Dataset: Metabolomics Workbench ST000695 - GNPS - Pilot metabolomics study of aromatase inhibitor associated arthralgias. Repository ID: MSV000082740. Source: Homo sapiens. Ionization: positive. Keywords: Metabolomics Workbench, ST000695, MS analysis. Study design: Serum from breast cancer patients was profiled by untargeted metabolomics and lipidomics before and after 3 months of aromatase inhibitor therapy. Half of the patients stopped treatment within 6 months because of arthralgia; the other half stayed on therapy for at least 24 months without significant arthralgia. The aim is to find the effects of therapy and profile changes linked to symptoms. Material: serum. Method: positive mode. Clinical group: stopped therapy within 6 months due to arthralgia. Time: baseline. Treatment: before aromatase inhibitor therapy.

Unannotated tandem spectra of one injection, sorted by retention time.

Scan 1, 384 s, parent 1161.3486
{184.0736 12, 758.5676 100, 759.5716 13, 760.5731 2, 780.5457 12, 781.5522 8, 782.5673 91, 783.5635 5, 783.5881 3, 804.5505 5, 805.5615 5, 806.5691 25, 1161.3402 12}

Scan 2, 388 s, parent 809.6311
{125.0001 4, 184.0731 100, 185.0762 34, 806.9844 12}

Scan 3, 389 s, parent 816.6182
{184.0734 14, 758.5678 100, 816.6152 21}

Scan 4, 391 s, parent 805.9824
{184.0733 100, 185.0769 5, 496.3381 2, 622.4791 4, 623.4958 3, 746.4811 5, 747.4967 2, 747.5768 7, 758.5725 11, 759.5699 8, 760.5732 3, 782.5691 3, 783.5719 5, 784.5825 93, 785.5852 100, 786.5880 23}

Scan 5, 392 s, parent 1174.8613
{184.0734 22, 746.5679 11, 747.5762 6, 748.4940 2, 758.5682 100, 759.5686 48, 760.5777 10, 772.6026 3, 780.5557 20, 781.5475 13, 782.5660 84, 783.5704 38, 784.5834 90, 785.5863 33, 786.5937 5, 804.5581 4, 805.5587 5, 806.5646 50, 807.5732 27, 808.5823 57, 809.5869 33, 831.5700 3, 832.5870 7, 833.5770 3, 1174.8539 42}

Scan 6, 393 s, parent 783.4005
{125.0000 2, 184.0733 100, 185.0764 17, 758.5662 4, 759.5695 3, 780.5463 3, 781.0577 4, 781.5515 3}

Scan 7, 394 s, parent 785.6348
{86.0980 3, 125.0003 8, 184.0731 100, 184.9615 3, 185.0758 41, 602.5198 2, 783.0665 17}

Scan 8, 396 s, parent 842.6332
{184.0737 11, 784.5845 100, 842.6354 16}

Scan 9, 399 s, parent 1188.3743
{184.0738 9, 758.5684 5, 759.5723 2, 766.5704 3, 772.5857 4, 773.5800 3, 782.5703 2, 783.5717 2, 784.5833 100, 785.5854 17, 786.5924 5, 806.5690 9, 807.5668 8, 808.5802 52, 809.5876 6, 810.5946 3}

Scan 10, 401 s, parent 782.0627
{125.0002 2, 184.0731 100, 185.0761 4, 598.4858 3, 722.4810 3, 731.6066 3, 735.5662 4, 758.5583 10, 759.5663 17, 760.5741 20, 761.5771 10, 762.5768 2, 772.5815 3, 780.5510 3}

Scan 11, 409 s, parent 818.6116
{184.0738 25, 760.5853 100, 818.6082 91}

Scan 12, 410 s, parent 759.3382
{125.0008 2, 184.0736 100, 185.0763 13}

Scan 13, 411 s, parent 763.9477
{124.9994 2, 184.0736 100, 185.0765 42, 186.0779 30, 187.0812 4, 761.1448 5}

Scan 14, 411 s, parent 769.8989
{184.0737 48, 185.0768 7, 760.5837 100, 761.5871 100, 762.5897 9}

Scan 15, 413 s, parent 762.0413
{86.0980 3, 125.0002 6, 184.0731 100, 185.0762 30, 759.1434 5}

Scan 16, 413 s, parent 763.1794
{86.0973 2, 125.0003 3, 184.0738 100, 185.0766 27, 186.0779 12, 760.1530 2}

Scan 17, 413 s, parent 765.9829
{86.0970 4, 184.0730 100, 185.0757 24, 186.0780 36, 187.0819 13, 580.5403 18, 610.5340 4, 624.5317 5, 625.5131 16, 760.5760 9, 763.1063 6}

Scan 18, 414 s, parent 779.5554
{184.0728 5, 389.2917 1, 390.2927 1, 391.2874 2, 476.3103 1, 478.2669 1, 478.3252 7, 504.2693 1, 504.3428 11, 577.5186 4, 596.5159 1, 596.5393 1, 607.5633 2, 637.5329 1, 638.4305 1, 638.5473 2, 651.4324 4, 666.2805 1, 720.5341 1, 739.4597 3, 758.5682 1, 760.5828 18, 761.5854 4, 761.6190 1, 762.6091 2, 763.5987 1, 768.5806 1, 779.5549 100}

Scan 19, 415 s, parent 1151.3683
{184.0734 8, 723.4880 7, 745.6046 2, 746.5808 3, 748.5756 3, 758.5675 4, 760.5814 93, 761.5787 10, 761.6127 3, 762.5839 3, 782.5642 100, 783.5658 8, 784.5822 2, 1151.3647 41}

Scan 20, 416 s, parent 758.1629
{124.9999 2, 184.0736 100}

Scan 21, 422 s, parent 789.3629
{125.0000 3, 184.0736 100, 185.0764 31, 186.0780 18, 787.0667 3}

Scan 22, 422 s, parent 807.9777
{184.0738 47, 185.0764 4, 786.5997 96, 787.6030 100, 788.6039 18}

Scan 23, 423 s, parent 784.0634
{184.0732 100, 185.0765 7, 724.4942 2, 760.5882 6, 761.5751 7, 761.6053 3, 762.5712 4, 762.5977 3, 763.5896 7, 765.6393 4, 782.1031 4}

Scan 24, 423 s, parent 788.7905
{86.0977 2, 125.0003 6, 184.0729 100, 185.0758 56, 186.0777 29, 786.0727 14}

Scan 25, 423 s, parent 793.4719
{184.0732 22, 185.0751 4, 651.5351 8, 652.5354 100, 734.5359 2, 758.5577 3, 782.5679 6, 786.5980 11, 787.5904 2, 788.5989 5}

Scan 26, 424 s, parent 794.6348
{184.0737 100, 653.5450 30, 760.5822 21, 761.5880 16, 784.5834 4, 785.5914 4, 786.5986 96, 787.6023 4}

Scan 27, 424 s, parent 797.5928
{184.0732 58, 185.0762 7, 502.3288 2, 603.5313 3, 625.5146 12, 628.5347 2, 749.5071 15, 786.5981 100, 787.6006 17, 788.6009 18, 789.6064 21, 790.6122 8}

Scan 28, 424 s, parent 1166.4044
{184.0728 7, 758.5726 3, 759.5682 2, 760.5806 49, 761.5823 4, 786.5959 100, 787.6002 10}

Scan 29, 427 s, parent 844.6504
{184.0735 11, 786.5989 100, 844.6507 15}

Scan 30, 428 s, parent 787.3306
{86.0980 3, 125.0002 5, 184.0732 100, 185.0763 16, 785.0703 4}
